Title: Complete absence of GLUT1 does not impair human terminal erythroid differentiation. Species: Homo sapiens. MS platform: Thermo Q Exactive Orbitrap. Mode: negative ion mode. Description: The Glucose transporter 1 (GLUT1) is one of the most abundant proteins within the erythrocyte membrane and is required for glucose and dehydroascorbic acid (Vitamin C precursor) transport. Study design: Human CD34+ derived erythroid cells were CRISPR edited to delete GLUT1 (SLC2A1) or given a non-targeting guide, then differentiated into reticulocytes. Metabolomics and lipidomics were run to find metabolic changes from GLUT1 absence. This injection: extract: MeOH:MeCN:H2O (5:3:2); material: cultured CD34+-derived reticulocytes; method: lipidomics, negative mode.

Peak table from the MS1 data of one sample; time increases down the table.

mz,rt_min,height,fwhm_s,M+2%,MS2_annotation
845.5343,3.11,1.4e6,5,-,
975.6208,3.11,1.2e6,3,24,
951.5763,3.11,1.1e6,3,49,
857.5187,3.11,7.3e5,3,-,
858.5865,3.11,6.1e5,6,-,
455.2477,3.11,5.3e5,5,-,
999.6319,3.11,4.9e5,3,27,
337.3113,3.11,4.0e5,3,-,
1075.5817,3.11,3.9e5,3,30,
754.5035,3.11,2.9e5,8,29,
961.6049,3.11,2.1e5,3,-,
832.5141,3.12,1.2e6,4,-,
782.4985,3.12,8.8e5,3,-,C42H74NO10P [M-H]-
869.5343,3.12,5.4e5,5,-,
862.6120,3.13,3.2e5,5,-,
461.3638,3.13,2.2e5,3,-,
571.4371,3.13,2.0e5,4,-,
858.5281,3.14,1.3e6,4,-,
797.5316,3.14,4.9e5,4,-,
883.5349,3.14,4.8e5,4,-,
425.3638,3.14,4.0e5,4,-,
733.5507,3.15,8.8e6,3,11,
808.5140,3.15,5.1e6,4,-,C44H75NO10P-
821.5341,3.15,1.0e6,5,-,C46H78O10P-
659.5119,3.15,5.7e5,3,-,
363.3270,3.15,3.4e5,3,-,
564.3445,3.16,7.8e5,2,-,
871.5496,3.16,6.8e5,6,-,
736.5248,3.16,5.7e5,3,-,
771.5187,3.16,4.9e5,6,-,
847.5494,3.18,9.6e5,5,-,
796.5145,3.18,9.2e5,3,-,
325.3112,3.18,4.0e5,4,-,
809.9476,3.18,2.5e5,3,-,
784.5129,3.18,2.2e5,4,-,
759.5661,3.19,7.3e6,3,12,
762.5396,3.19,6.6e5,3,-,
884.5421,3.19,5.0e5,5,-,
685.5269,3.19,4.7e5,3,-,
735.5221,3.19,2.4e5,3,-,
797.5340,3.20,3.9e5,5,-,
695.4657,3.20,3.3e5,5,-,
882.5274,3.20,2.6e5,5,-,
885.5498,3.21,1.2e7,3,18,
860.5448,3.21,6.8e6,4,-,C48H80NO10P [M-H]-
834.5293,3.21,6.1e6,3,-,C46H78NO10P [M-H]-
223.0278,3.21,1.7e6,4,-,
655.4217,3.21,1.0e6,3,-,
747.5185,3.21,9.5e5,3,-,
239.0593,3.21,8.7e5,4,-,
445.3685,3.21,8.2e5,3,-,
823.5501,3.21,6.8e5,6,-,
446.3757,3.21,6.5e5,3,-,
1223.7606,3.21,6.4e5,3,-,
134.8933,3.21,4.9e5,4,-,
971.6252,3.21,4.9e5,3,-,
760.5155,3.21,4.0e5,3,-,
1286.7577,3.21,2.9e5,3,38,
799.5497,3.21,2.7e5,6,-,
439.3792,3.21,2.4e5,5,-,
224.0270,3.21,2.2e5,4,-,
736.5683,3.21,2.1e5,3,-,
810.5292,3.23,9.5e7,3,14,
409.3109,3.23,1.9e7,3,4,
747.5660,3.23,3.4e6,3,9,
832.5112,3.23,2.3e6,3,-,
786.5305,3.23,1.1e6,3,-,
873.5649,3.23,9.3e5,5,-,PG 44:8; C50H83O10P [M-H]-
585.4998,3.23,8.7e5,3,-,
734.4773,3.23,8.0e5,3,-,
927.4703,3.23,6.7e5,4,21,
910.4558,3.23,6.1e5,3,-,
849.5647,3.23,4.8e5,5,-,
926.4699,3.23,4.6e5,4,-,
911.5646,3.23,4.5e5,3,-,
895.5067,3.23,2.5e5,4,-,
202.6341,3.23,2.1e5,3,-,
848.4863,3.23,2.1e5,3,-,
785.5815,3.23,2.1e5,3,-,
782.5343,3.23,2.1e5,13,-,
824.5459,3.24,1.3e6,5,-,
773.5344,3.24,6.9e5,3,-,
823.9613,3.24,3.1e5,4,-,
836.5444,3.26,6.2e6,6,-,C46H79NO10P-
365.3423,3.26,3.7e6,3,-,
862.5600,3.26,2.8e6,5,-,
339.3266,3.26,2.8e6,4,-,
1119.7143,3.26,1.7e6,4,-,
710.4769,3.26,8.9e5,4,-,
760.4904,3.26,3.2e5,5,-,
838.5597,3.26,5.7e6,7,-,
813.5452,3.26,3.9e6,6,-,
814.5591,3.26,2.2e6,4,-,PC 34:3; C42H78NO8P [M+CH3COO]-
788.5456,3.26,6.7e5,6,-,
875.5791,3.26,3.7e5,6,-,
811.9620,3.26,2.5e5,3,-,
761.5815,3.29,5.6e7,4,11,
736.4927,3.29,3.6e6,4,-,PE 36:5; C41H72NO8P [M-H]-
786.5072,3.29,3.6e6,4,-,C43H74NNaO8P-
687.5429,3.29,3.4e6,4,-,
888.5739,3.29,2.5e6,5,-,
765.5590,3.29,2.0e6,4,-,
737.5372,3.29,1.9e6,4,-,
913.5804,3.29,5.3e5,3,-,
313.0785,3.29,3.8e5,14,-,
381.2285,3.29,3.0e5,4,-,
453.3948,3.29,2.0e5,5,-,
864.5758,3.31,6.9e6,6,-,C46H80NO8P [M+CH3COO]-
1254.7666,3.31,4.6e6,5,33,
915.5987,3.31,3.1e6,5,23,
1191.7692,3.31,2.1e6,5,33,
890.5908,3.31,1.6e6,5,-,
712.4922,3.31,9.0e5,5,-,
593.1223,3.31,5.0e5,5,-,
724.4942,3.31,4.8e5,6,-,
852.5769,3.31,4.4e5,5,-,
594.1231,3.31,3.4e5,5,-,
686.4765,3.31,2.8e5,5,-,
549.5252,3.31,2.6e5,5,-,
1207.7653,3.31,2.6e5,6,35,
1270.7604,3.31,2.5e5,4,-,
723.4965,3.31,2.2e5,8,-,
840.5758,3.33,8.5e7,5,27,
816.5760,3.33,4.0e7,4,-,PC 34:2; C42H80NO8P [M+CH3COO]-
762.5084,3.33,1.1e7,5,-,
843.5504,3.33,2.9e6,5,-,
1189.7561,3.33,1.6e6,5,-,
826.5607,3.33,1.2e6,8,-,
922.5793,3.33,1.1e6,5,-,C48H86NNaO12P-
817.5370,3.33,7.0e5,5,-,
775.5971,3.33,6.8e5,4,-,
1253.7549,3.33,6.5e5,5,-,
802.5611,3.33,5.4e5,7,-,
818.5297,3.33,5.0e5,6,-,
353.3423,3.33,4.9e5,5,-,
803.5627,3.33,4.7e5,5,-,
778.5641,3.33,3.7e5,9,-,
593.3729,3.33,3.2e5,16,14,
794.5334,3.33,2.9e5,5,-,
887.6848,3.33,2.1e5,7,-,
290.9689,3.33,2.0e5,22,-,
738.5079,3.35,7.2e7,4,12,
866.5911,3.35,8.7e6,5,-,
788.5232,3.35,6.7e6,5,-,
533.4061,3.35,3.0e6,19,9,
473.3848,3.35,1.4e6,19,6,
305.1974,3.35,6.4e5,26,10,
820.5526,3.35,6.2e5,4,-,
547.4220,3.35,4.1e5,19,-,
869.5656,3.35,3.3e5,4,-,
303.2329,3.35,2.2e5,5,-,
764.5233,3.37,3.0e7,5,-,PE 38:5; C43H76NO8P [M-H]-
714.5080,3.37,3.7e6,4,-,PE 34:2; C39H74NO8P [M-H]-
854.5911,3.37,2.8e6,5,15,
746.5132,3.37,2.1e6,5,-,
824.5814,3.37,2.1e6,5,-,C44H80NO7P [M+CH3COO]-
814.5385,3.37,1.4e6,5,-,
845.5643,3.37,1.3e6,5,-,
892.6068,3.37,1.2e6,5,-,
830.5927,3.37,1.1e6,4,-,
876.6126,3.37,6.1e5,5,-,
165.0398,3.37,5.5e5,15,-,
149.0084,3.37,3.1e5,15,-,
297.0470,3.37,2.3e5,17,-,
818.5917,3.39,6.7e7,4,14,
790.5384,3.39,6.1e6,5,-,PE 40:6; C45H78NO8P [M-H]-
826.5967,3.39,5.9e6,6,-,
1173.7610,3.39,4.9e6,4,-,
850.5969,3.39,2.3e6,5,-,
367.3578,3.39,2.2e6,5,-,
772.5287,3.39,1.9e6,5,-,
744.5534,3.39,1.6e6,6,-,
789.6124,3.39,1.5e6,5,-,
752.5237,3.39,1.5e6,5,-,C42H76NO8P [M-H]-
802.5978,3.39,1.1e6,6,-,
900.5944,3.39,9.2e5,5,-,
795.5493,3.39,8.4e5,4,27,
805.5782,3.39,8.0e5,6,-,
918.6204,3.39,4.1e5,6,-,
800.5815,3.39,4.1e5,4,-,
582.5102,3.39,2.4e5,5,-,
1175.7762,3.41,2.4e7,5,34,
748.5287,3.41,2.1e7,4,-,
868.6071,3.41,2.1e7,5,-,PC 38:4; C46H84NO8P [M+CH3COO]-
722.5131,3.41,8.4e6,5,19,
852.6122,3.41,8.4e6,5,-,
1238.7721,3.41,4.4e6,5,34,
1211.7533,3.41,1.7e6,5,-,
822.5687,3.41,1.1e6,8,-,
698.5132,3.41,7.5e5,4,-,
287.9946,3.41,7.2e5,89,-,
816.6336,3.41,3.2e5,6,-,
250.1445,3.41,3.2e5,5,-,
950.6110,3.41,2.8e5,5,-,
754.5352,3.41,2.3e5,5,-,
591.5725,3.41,2.2e5,6,-,
766.5391,3.43,3.3e7,5,14,
716.5237,3.43,5.6e6,4,-,
596.5260,3.43,2.8e6,4,-,
832.6079,3.43,1.6e6,4,14,
